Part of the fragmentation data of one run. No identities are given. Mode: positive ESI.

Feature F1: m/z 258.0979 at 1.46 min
{(80.9724,17)|(124.0098,19)|(159.1773,29)|(173.1394,26)|(175.9813,15)|(184.1274,15)|(186.0139,34)|(198.1996,28)|(199.1529,14)|(200.0490,21)|(204.1442,13)|(222.1140,18)|(223.1237,26)|(228.1321,29)|(234.8396,15)|(239.1929,23)|(239.9456,40)|(241.1375,100)}

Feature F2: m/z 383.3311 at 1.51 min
{(149.1769,8)|(156.9722,10)|(163.0449,16)|(183.1066,8)|(197.1284,7)|(247.2997,15)|(284.8924,15)|(297.8660,9)|(303.0870,8)|(313.3454,6)|(321.1952,7)|(322.9699,19)|(325.0682,7)|(339.0447,8)|(347.0563,13)|(355.1548,10)|(365.2322,100)|(366.2205,20)}

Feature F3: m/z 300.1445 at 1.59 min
{(133.0387,8)|(141.9693,17)|(168.1779,23)|(186.0650,9)|(187.1424,8)|(199.1357,14)|(221.0247,7)|(237.2199,16)|(240.2488,26)|(241.1034,15)|(243.0902,8)|(253.1826,18)|(256.1053,12)|(257.0869,13)|(264.1330,8)|(265.2306,21)|(282.1227,100)|(283.1878,56)}

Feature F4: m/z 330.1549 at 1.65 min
{(164.8973,22)|(186.0446,48)|(207.0055,21)|(210.9495,100)|(229.1676,23)|(244.9866,57)|(248.0570,20)|(248.9559,27)|(253.0329,16)|(253.8676,38)|(265.8864,14)|(270.0540,39)|(272.1981,27)|(273.1232,27)|(289.2674,14)|(292.0112,16)|(312.2570,48)|(313.0660,51)}

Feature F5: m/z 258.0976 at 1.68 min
{(83.0964,21)|(103.0643,26)|(147.0828,16)|(158.0760,11)|(172.9709,15)|(185.9438,27)|(193.1114,19)|(197.1359,18)|(199.1919,29)|(201.9722,13)|(212.1948,34)|(212.9831,50)|(214.1100,34)|(215.2168,31)|(223.1818,33)|(228.2036,40)|(240.2736,43)|(241.2599,100)}

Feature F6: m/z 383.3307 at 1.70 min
{(137.0949,10)|(157.0865,10)|(163.1615,11)|(217.0584,8)|(247.2533,13)|(267.2908,7)|(271.2487,8)|(284.8935,26)|(299.0073,8)|(321.0107,9)|(322.9047,24)|(324.0312,10)|(324.9944,23)|(327.0395,11)|(339.0124,7)|(353.8970,7)|(365.2246,100)|(366.2664,14)}

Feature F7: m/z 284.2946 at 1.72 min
{(109.1372,5)|(129.0439,4)|(150.1774,8)|(152.1464,6)|(165.0731,11)|(181.2304,8)|(184.1945,7)|(185.1929,6)|(200.1121,7)|(207.2605,4)|(221.1038,5)|(224.1777,10)|(225.0577,7)|(226.1449,6)|(226.9979,4)|(239.0820,13)|(266.2256,100)|(267.1379,68)}

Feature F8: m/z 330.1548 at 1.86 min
{(129.0231,28)|(186.1040,44)|(207.1761,25)|(211.1047,58)|(244.8845,53)|(248.0397,34)|(248.9791,27)|(253.0374,23)|(256.0867,31)|(258.1043,24)|(269.9753,91)|(270.9836,27)|(272.0120,72)|(273.1992,22)|(288.0437,32)|(308.3141,25)|(312.2348,90)|(313.1949,100)}

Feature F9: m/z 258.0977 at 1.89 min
{(83.0732,23)|(163.1556,10)|(165.0114,10)|(167.9281,6)|(170.1796,24)|(170.9563,7)|(172.9219,21)|(197.1503,33)|(200.0045,50)|(200.8705,19)|(216.2226,18)|(222.2395,11)|(223.2369,28)|(229.1790,34)|(240.1367,41)|(241.2331,100)}

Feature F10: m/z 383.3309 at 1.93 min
{(121.1240,5)|(163.1608,11)|(191.2253,6)|(229.1704,5)|(239.1740,10)|(284.8690,21)|(292.8335,6)|(295.1259,9)|(322.9579,23)|(323.9861,12)|(325.0524,8)|(327.3079,8)|(338.9146,13)|(339.9985,7)|(341.0013,10)|(341.8534,6)|(365.1611,100)|(366.2820,17)}

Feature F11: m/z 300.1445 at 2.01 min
{(80.0912,7)|(156.9372,14)|(168.1395,27)|(198.8094,10)|(210.0839,6)|(225.2475,7)|(229.8558,8)|(240.2260,11)|(242.2358,26)|(243.0796,34)|(255.1956,10)|(257.0620,9)|(259.2146,9)|(264.1428,22)|(265.2759,21)|(268.2914,19)|(282.2684,93)|(283.3239,100)}

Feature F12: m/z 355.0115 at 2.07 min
{(103.1262,4)|(143.1883,2)|(238.9802,7)|(247.0891,11)|(265.0817,3)|(266.0612,3)|(267.0217,3)|(293.0068,38)|(294.9305,65)|(308.1121,2)|(308.9721,100)|(309.9756,18)|(311.0467,21)|(336.1540,4)|(336.9534,59)}

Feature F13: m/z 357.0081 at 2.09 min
{(241.0005,5)|(247.2097,11)|(265.2778,3)|(267.0104,4)|(268.1103,5)|(283.0887,3)|(294.2290,7)|(294.9812,40)|(295.9988,9)|(296.9312,52)|(298.0632,4)|(310.0564,19)|(310.9692,100)|(312.0193,15)|(313.0464,21)|(338.0236,20)|(338.9716,63)|(357.0102,59)}

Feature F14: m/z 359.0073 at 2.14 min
{(239.1715,10)|(243.0690,8)|(247.1123,20)|(255.0453,5)|(296.0280,11)|(297.1069,45)|(298.1620,16)|(299.0569,52)|(300.0728,4)|(312.0474,28)|(313.0204,100)|(314.0583,5)|(315.0892,30)|(331.1941,4)|(339.1021,22)|(340.0716,19)|(341.0372,85)|(342.2546,4)}

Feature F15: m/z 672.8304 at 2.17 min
{(355.0111,12)|(356.0145,11)|(357.0081,100)}

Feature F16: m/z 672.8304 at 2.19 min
{(355.0064,21)|(356.0055,11)|(357.0732,100)|(361.0971,5)|(425.2218,3)|(439.1017,3)|(496.1631,4)|(572.9903,3)|(575.1851,8)|(602.8281,3)|(615.3695,10)|(623.9603,7)|(626.2145,3)|(628.1237,5)|(629.0646,3)|(640.5242,3)|(654.4218,2)|(655.4498,6)}

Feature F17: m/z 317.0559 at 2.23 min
{(172.1548,3)|(200.9962,3)|(253.2077,3)|(255.0079,3)|(256.1233,3)|(257.2029,6)|(259.1636,3)|(271.0009,100)|(271.9188,4)|(274.1371,3)|(275.1366,3)|(285.0732,4)|(288.9873,53)|(294.6780,3)|(298.1393,11)|(299.0666,92)|(299.9189,4)|(301.1782,6)}

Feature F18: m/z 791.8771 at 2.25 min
{(478.0596,3)|(558.8394,9)|(572.8795,19)|(686.7350,10)|(700.7716,14)|(718.7742,5)|(773.8407,100)}

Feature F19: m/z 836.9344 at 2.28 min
{(372.9675,25)|(386.9837,14)|(413.8130,6)|(413.9703,29)|(444.9887,33)|(456.8536,15)|(485.8325,16)|(527.8661,46)|(531.8981,47)|(540.8745,7)|(541.8830,30)|(545.9144,21)|(558.8854,96)|(572.9011,100)|(595.7347,9)|(645.9544,19)|(686.7972,10)|(773.8655,18)}

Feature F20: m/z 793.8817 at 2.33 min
{(372.9677,22)|(373.9706,17)|(374.9727,29)|(415.9758,13)|(486.8381,12)|(487.8372,20)|(527.8660,17)|(528.8680,25)|(529.8726,51)|(531.9012,13)|(532.8983,16)|(533.9031,34)|(543.8907,12)|(558.8836,18)|(559.8891,31)|(560.8906,100)|(573.9089,13)|(574.9061,40)}

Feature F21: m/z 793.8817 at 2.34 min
{(479.9617,2)|(558.7952,3)|(559.8160,9)|(560.8592,6)|(572.8792,5)|(573.8316,14)|(574.8571,15)|(686.8266,3)|(687.7543,7)|(688.8013,9)|(700.7637,4)|(701.7893,11)|(702.7554,11)|(719.7850,6)|(720.7928,5)|(773.9657,6)|(774.8708,44)|(775.8271,100)}

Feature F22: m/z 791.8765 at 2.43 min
{(478.0751,3)|(558.8727,8)|(572.8269,19)|(686.7291,10)|(700.7582,13)|(718.8006,5)|(773.8311,100)}

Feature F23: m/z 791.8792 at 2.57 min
{(478.0466,3)|(558.9362,8)|(572.8533,20)|(686.7675,11)|(700.7789,15)|(718.8774,5)|(773.8541,100)}

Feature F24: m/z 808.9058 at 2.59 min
{(563.0025,5)|(644.8837,37)|(726.8789,100)|(764.8047,2)|(779.9047,5)|(790.6722,2)|(791.9750,22)}

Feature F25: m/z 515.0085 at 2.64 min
{(104.9921,33)|(186.9954,100)|(268.9985,48)}

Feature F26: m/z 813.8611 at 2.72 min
{(521.3260,30)|(523.4220,27)|(561.8542,25)|(685.9928,39)|(686.6706,87)|(712.7546,41)|(723.9872,50)|(732.0107,93)|(740.6644,28)|(741.3285,17)|(745.3781,23)|(756.2602,21)|(770.0203,100)|(772.1681,18)|(776.0027,28)|(783.0125,73)|(784.9304,17)|(796.4902,24)}

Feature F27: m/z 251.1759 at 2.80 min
{(58.9933,10)|(86.1214,61)|(117.1070,31)|(128.9358,5)|(130.0576,100)|(135.0757,3)|(175.1170,24)|(193.2271,6)|(223.2073,2)|(233.1325,11)}

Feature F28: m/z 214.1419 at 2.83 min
{(72.0912,6)|(88.0229,13)|(100.0120,2)|(119.0257,4)|(126.1248,2)|(127.0734,4)|(128.1196,2)|(151.1376,10)|(155.0336,2)|(157.9990,31)|(165.0773,3)|(171.2026,7)|(182.1452,3)|(186.1335,9)|(196.2353,24)|(197.1453,100)}

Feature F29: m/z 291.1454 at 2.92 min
{(164.9949,9)|(177.0847,7)|(189.1926,5)|(193.1180,8)|(205.1518,8)|(205.9560,6)|(207.0898,6)|(217.0307,4)|(231.0719,11)|(235.0958,5)|(245.1183,12)|(249.0968,5)|(249.9690,6)|(255.1617,6)|(258.3114,4)|(259.0616,17)|(273.1196,100)|(274.2057,36)}

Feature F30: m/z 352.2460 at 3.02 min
{(98.9751,11)|(166.9575,1)|(194.1150,1)|(291.0435,1)|(308.0594,3)|(309.0604,1)|(352.2456,100)}

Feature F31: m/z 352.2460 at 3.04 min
{(171.1371,15)|(173.1761,14)|(194.0421,38)|(218.1976,22)|(220.2244,25)|(277.2968,12)|(282.0941,17)|(292.3130,22)|(293.2375,20)|(294.1656,21)|(308.2391,26)|(309.0918,48)|(310.8568,45)|(317.1856,13)|(320.2181,12)|(324.2474,21)|(334.2626,100)|(335.2970,40)}

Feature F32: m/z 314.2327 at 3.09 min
{(85.0639,22)|(135.0794,3)|(153.1203,9)|(241.2293,4)|(255.1996,100)|(295.2584,3)|(296.2796,3)}

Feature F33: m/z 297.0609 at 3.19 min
{(137.0115,3)|(154.2000,3)|(164.0840,3)|(209.1261,3)|(212.2160,2)|(225.2261,19)|(233.2350,4)|(237.1981,3)|(239.0584,3)|(243.2271,5)|(253.1977,3)|(261.2855,5)|(262.2544,5)|(265.2815,2)|(270.3070,3)|(278.2061,16)|(279.2251,100)|(280.2372,40)}

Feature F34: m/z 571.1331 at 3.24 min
{(294.3529,19)|(318.8637,20)|(473.0078,22)|(481.1740,26)|(486.1999,20)|(486.8914,19)|(488.9949,31)|(494.6747,14)|(495.4539,16)|(510.9467,62)|(512.0994,39)|(513.1341,86)|(526.8924,21)|(527.9307,34)|(531.1889,24)|(535.0662,23)|(552.8574,100)|(553.5711,69)}

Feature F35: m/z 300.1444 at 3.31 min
{(145.0479,7)|(180.8869,11)|(200.1559,9)|(216.1809,6)|(223.0995,6)|(226.1901,9)|(237.1243,12)|(239.8946,29)|(241.2163,38)|(243.0037,15)|(245.1855,14)|(253.2352,6)|(254.2776,24)|(257.0222,6)|(259.0607,6)|(270.0307,10)|(282.2346,100)|(283.2651,66)}

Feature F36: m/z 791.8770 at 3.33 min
{(478.1727,2)|(558.8795,11)|(572.8374,21)|(686.7764,10)|(690.9588,2)|(700.8750,12)|(707.1164,5)|(718.0319,3)|(718.8890,6)|(729.8365,2)|(731.2217,2)|(732.0058,2)|(747.4991,3)|(748.3066,3)|(755.7456,3)|(773.8887,100)|(775.2174,2)}

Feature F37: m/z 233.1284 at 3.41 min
{(89.0665,3)|(147.1510,2)|(148.1804,100)|(172.1764,3)|(173.0449,9)|(189.2132,3)|(205.1628,18)|(215.2292,29)|(216.2671,7)|(218.0366,3)}

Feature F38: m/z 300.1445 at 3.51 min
{(108.0168,2)|(152.1986,2)|(168.1235,3)|(198.8783,3)|(200.2119,1)|(226.2583,3)|(227.1804,2)|(240.1086,4)|(240.9976,8)|(242.0851,3)|(255.1410,9)|(258.2794,2)|(259.0942,2)|(265.2428,3)|(272.1017,1)|(281.1742,2)|(283.2492,27)|(300.1478,100)}

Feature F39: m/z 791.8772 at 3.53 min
{(478.1744,4)|(559.0400,7)|(572.8688,21)|(686.8289,11)|(700.2104,3)|(700.9534,13)|(707.2139,3)|(709.9113,3)|(718.8414,3)|(729.9767,4)|(731.1856,3)|(731.9138,6)|(733.5065,2)|(747.7002,3)|(770.0945,3)|(773.8925,100)|(774.7820,4)}

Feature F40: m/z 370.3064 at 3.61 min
{(147.1295,15)|(149.1096,10)|(161.1871,17)|(176.1560,13)|(205.2632,10)|(215.1542,10)|(217.1199,11)|(219.1943,10)|(243.2220,35)|(244.2816,22)|(257.2776,18)|(260.2185,17)|(273.1818,13)|(310.9771,11)|(332.3672,12)|(334.2834,100)|(352.2658,14)|(353.2804,30)}

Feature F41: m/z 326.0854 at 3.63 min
{(141.0442,11)|(168.1642,20)|(169.0388,8)|(211.2146,19)|(241.1471,10)|(243.0618,6)|(245.1255,9)|(262.2177,8)|(265.2977,10)|(266.2358,18)|(267.9885,6)|(279.7320,8)|(281.3018,16)|(290.1377,27)|(291.1807,7)|(307.2363,71)|(308.2633,100)|(309.2185,55)}

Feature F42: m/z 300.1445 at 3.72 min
{(156.9517,9)|(204.9666,5)|(211.0832,7)|(211.9098,4)|(231.1182,6)|(236.2252,5)|(239.9132,6)|(241.2375,15)|(242.1572,32)|(254.2040,36)|(255.1781,12)|(256.0732,7)|(257.3118,7)|(258.2439,16)|(264.1200,26)|(282.2440,67)|(283.1960,100)|(291.3574,10)}

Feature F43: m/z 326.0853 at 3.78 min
{(177.1606,8)|(193.9695,5)|(207.2631,4)|(240.9397,6)|(253.3098,7)|(254.1890,7)|(266.2824,6)|(280.1957,5)|(281.2135,12)|(284.2513,9)|(285.0407,7)|(290.1521,9)|(290.9846,11)|(293.2803,8)|(298.7106,4)|(307.2673,37)|(308.2549,100)|(309.1465,15)}

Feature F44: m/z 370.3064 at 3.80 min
{(135.1695,22)|(147.1562,10)|(189.2176,17)|(205.2334,12)|(215.2056,12)|(233.2493,17)|(234.2716,21)|(243.2257,21)|(244.2639,20)|(257.1625,16)|(284.9566,21)|(287.3077,12)|(288.2608,18)|(310.0101,11)|(313.1726,10)|(334.2174,100)|(335.0070,11)|(352.1353,20)}

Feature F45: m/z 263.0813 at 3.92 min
{(95.1022,4)|(105.0027,9)|(129.0522,5)|(135.0332,13)|(151.2003,4)|(177.0822,5)|(179.1172,10)|(180.9394,4)|(193.1610,3)|(203.1011,8)|(205.0612,9)|(207.2117,6)|(217.2134,9)|(219.1824,4)|(227.1563,13)|(235.1299,5)|(245.1626,100)|(246.1322,5)}

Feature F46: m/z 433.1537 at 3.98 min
{(215.1029,11)|(223.1095,12)|(245.0303,16)|(271.2234,5)|(279.1586,31)|(320.9916,49)|(322.9637,7)|(335.1493,39)|(373.0262,2)|(374.9870,2)|(377.0752,100)|(377.8492,3)|(388.1906,3)|(396.2771,5)|(397.2576,10)|(414.3503,9)|(415.2855,21)|(416.3929,6)}

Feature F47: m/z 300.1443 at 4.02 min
{(226.2377,3)|(243.8498,5)|(282.0696,12)|(283.2406,100)}

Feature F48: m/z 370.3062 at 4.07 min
{(135.1722,37)|(147.0896,25)|(175.1855,21)|(189.1694,27)|(204.2174,23)|(215.1666,17)|(233.2360,17)|(234.1747,17)|(244.1780,36)|(257.2201,17)|(273.2853,22)|(287.3336,17)|(296.0870,18)|(310.0172,24)|(313.3427,19)|(334.2154,100)|(352.0779,48)|(353.1194,42)}

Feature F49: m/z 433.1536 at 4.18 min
{(159.0768,3)|(215.1412,11)|(223.0083,9)|(244.9397,13)|(271.1604,7)|(279.0782,35)|(320.9604,38)|(335.1470,37)|(377.0558,100)|(387.2737,3)|(388.3259,4)|(396.2762,4)|(397.3157,7)|(414.2764,4)|(415.3045,14)|(416.2536,2)}

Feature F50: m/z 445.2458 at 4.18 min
{(128.9533,47)|(134.0602,19)|(159.0130,15)|(187.0429,16)|(204.0061,20)|(205.2569,14)|(216.2022,17)|(231.9754,19)|(297.9905,16)|(300.1432,49)|(330.3004,19)|(333.9379,15)|(341.0184,49)|(402.4484,16)|(445.2424,100)}

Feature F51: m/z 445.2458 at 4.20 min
{(325.1002,4)|(328.7632,4)|(333.2202,8)|(341.0177,5)|(347.1503,7)|(360.0924,6)|(384.9299,23)|(387.0102,17)|(389.1843,6)|(399.3029,6)|(400.7411,5)|(408.9943,12)|(413.2028,5)|(426.7122,17)|(427.3580,12)|(428.3498,9)|(429.0599,100)|(436.7243,6)}

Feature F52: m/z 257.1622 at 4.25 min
{(96.0353,1)|(98.9747,2)|(102.0912,1)|(159.0807,2)|(162.1034,1)|(198.8957,1)|(205.9859,1)|(214.9539,1)|(215.9258,1)|(238.8785,1)|(257.1625,100)}

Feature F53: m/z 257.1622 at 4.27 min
{(81.0476,7)|(83.0040,11)|(89.1245,7)|(129.1258,15)|(145.1145,13)|(159.1470,23)|(173.1551,19)|(185.0952,22)|(187.0544,8)|(197.1112,28)|(201.1049,14)|(203.1474,17)|(211.2271,8)|(213.0182,14)|(215.0095,14)|(229.1617,13)|(239.1364,100)|(240.1212,59)}

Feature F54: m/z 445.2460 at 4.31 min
{(128.9535,51)|(158.0928,14)|(164.9197,21)|(204.9387,18)|(219.2319,15)|(254.2605,14)|(258.9139,15)|(300.1432,34)|(311.9991,16)|(326.0702,15)|(341.0204,45)|(445.2437,100)}

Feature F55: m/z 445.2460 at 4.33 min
{(310.9434,4)|(327.2375,4)|(333.1440,22)|(334.8737,4)|(359.6855,8)|(361.0177,4)|(362.9545,16)|(385.0872,20)|(386.9608,10)|(389.1996,6)|(399.2775,4)|(403.7846,4)|(404.8421,4)|(409.2519,7)|(427.2463,46)|(428.2878,14)|(429.1448,100)|(436.8365,4)}

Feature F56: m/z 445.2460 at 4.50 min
{(247.2605,4)|(315.1987,4)|(333.2138,13)|(340.9656,12)|(343.2263,6)|(359.2075,4)|(360.1798,7)|(362.9590,15)|(385.0809,19)|(387.1806,10)|(389.2187,6)|(399.3068,8)|(401.0775,6)|(402.7897,5)|(409.1008,14)|(427.3582,41)|(429.0411,100)|(436.8195,15)}

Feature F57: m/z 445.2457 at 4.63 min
{(233.2193,6)|(234.1339,12)|(315.0862,10)|(325.3532,7)|(333.0827,13)|(341.1715,9)|(357.1559,6)|(362.9304,23)|(368.3033,9)|(371.2099,10)|(385.0918,31)|(387.0103,17)|(389.1964,13)|(399.3531,7)|(402.9823,13)|(427.3872,38)|(429.0761,100)|(436.8116,9)}

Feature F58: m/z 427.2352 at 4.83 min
{(129.0518,8)|(185.0719,47)|(203.1971,15)|(269.1959,55)|(287.1788,12)|(297.2326,15)|(315.1926,100)|(333.8479,5)|(342.9566,6)|(367.2145,9)|(368.1369,3)|(369.0050,6)|(381.2264,9)|(382.9819,5)|(385.1651,5)|(408.4423,8)|(409.2449,46)|(410.2548,41)}

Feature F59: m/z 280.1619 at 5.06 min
{(149.1041,6)|(150.0741,5)|(156.1243,5)|(163.1741,5)|(164.1695,6)|(165.1577,5)|(177.1930,3)|(178.1770,5)|(184.1677,4)|(205.0797,8)|(206.0753,24)|(223.2356,4)|(243.2406,5)|(244.2533,38)|(245.1970,38)|(261.3280,9)|(262.2552,99)|(263.2392,100)}

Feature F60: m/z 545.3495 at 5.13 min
{(165.0145,19)|(211.0548,24)|(249.9744,66)|(300.1026,25)|(318.2930,23)|(425.3767,24)|(460.1678,39)|(462.9868,61)|(485.1553,81)|(487.2962,66)|(488.3332,23)|(501.0639,54)|(509.5284,20)|(510.4347,18)|(526.4573,34)|(527.2178,100)|(528.3636,19)|(536.0930,28)}

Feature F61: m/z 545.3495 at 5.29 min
{(224.0650,16)|(227.1462,22)|(249.9815,100)|(273.2359,10)|(318.3607,27)|(425.3912,15)|(432.4470,11)|(463.0401,32)|(484.4203,20)|(485.2637,31)|(487.2456,30)|(488.1318,15)|(489.1523,24)|(509.3795,18)|(526.6721,62)|(527.3989,54)|(536.5883,15)|(543.4034,14)}

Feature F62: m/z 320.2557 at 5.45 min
{(263.0205,100)|(264.0129,40)|(301.2823,4)|(302.2047,5)|(303.2394,3)}

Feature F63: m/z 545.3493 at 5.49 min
{(236.2572,23)|(250.0743,24)|(285.0416,22)|(314.1427,25)|(320.2621,23)|(441.2258,37)|(460.1230,66)|(485.0591,61)|(487.2654,86)|(488.0752,31)|(489.2132,100)|(491.3833,29)|(497.3523,21)|(500.3788,25)|(508.2564,30)|(515.2835,24)|(526.3710,54)|(527.4828,41)}

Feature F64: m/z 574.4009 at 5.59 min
{(123.0413,10)|(184.8834,10)|(284.9053,9)|(334.1682,11)|(341.6703,9)|(375.1754,19)|(376.1691,22)|(405.0258,11)|(446.4662,10)|(455.1859,100)|(473.1992,17)|(485.1946,17)|(516.9350,10)|(542.1997,10)}

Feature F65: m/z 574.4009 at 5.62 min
{(431.4424,12)|(454.4492,13)|(455.2467,58)|(458.1663,12)|(485.3073,27)|(487.4826,63)|(488.3229,78)|(514.2283,54)|(515.2966,16)|(516.2107,19)|(517.3863,13)|(529.3387,15)|(530.2693,15)|(533.2833,15)|(555.6897,28)|(556.4756,100)|(557.4407,28)|(565.8093,22)}

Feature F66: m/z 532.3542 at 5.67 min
{(319.1097,4)|(375.1721,100)|(431.2347,87)|(487.2972,32)|(532.3547,6)}

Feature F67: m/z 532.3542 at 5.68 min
{(431.2108,24)|(487.2624,100)}

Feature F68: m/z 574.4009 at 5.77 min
{(371.1177,7)|(415.4033,7)|(427.4464,7)|(455.2171,63)|(475.6812,7)|(487.2994,34)|(488.2850,77)|(489.7155,6)|(513.2317,8)|(514.1843,7)|(515.4127,7)|(516.3394,6)|(539.3744,6)|(542.2605,7)|(555.2890,6)|(556.3431,100)|(557.2443,43)|(565.9384,7)}

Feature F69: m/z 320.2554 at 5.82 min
{(263.0411,100)|(264.0032,36)}

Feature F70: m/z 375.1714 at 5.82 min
{(263.0470,49)|(319.1094,100)|(375.1723,63)}

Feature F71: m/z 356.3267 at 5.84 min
{(199.1837,17)|(206.1884,11)|(230.1850,13)|(255.2357,15)|(256.1508,10)|(269.1152,16)|(282.2468,16)|(286.3373,12)|(296.2069,8)|(297.2849,11)|(299.1654,12)|(311.3090,8)|(314.2111,13)|(318.3280,63)|(320.0996,10)|(336.2093,13)|(338.1886,100)|(339.1910,36)}

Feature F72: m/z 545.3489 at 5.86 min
{(184.1200,16)|(185.1318,12)|(271.2987,3)|(313.1967,3)|(373.1431,4)|(389.9549,5)|(405.2518,3)|(412.8963,4)|(483.2993,12)|(485.3020,7)|(489.1369,5)|(506.9943,3)|(518.3528,6)|(526.4090,100)|(527.4515,33)|(528.7115,7)}

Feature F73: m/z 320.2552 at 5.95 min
{(263.0467,17)|(264.0501,13)|(320.2557,100)}

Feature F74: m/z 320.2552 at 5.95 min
{(263.0372,100)|(264.0131,36)|(320.2569,22)}

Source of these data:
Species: Homo sapiens
Study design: Plasma lipidomics of two patient cohorts sampled before and one hour after an intervention: exercise treadmill testing or a planned myocardial infarction. Each patient serves as their own control.
Material: plasma
Extract: modified Folch chloroform/methanol
Method: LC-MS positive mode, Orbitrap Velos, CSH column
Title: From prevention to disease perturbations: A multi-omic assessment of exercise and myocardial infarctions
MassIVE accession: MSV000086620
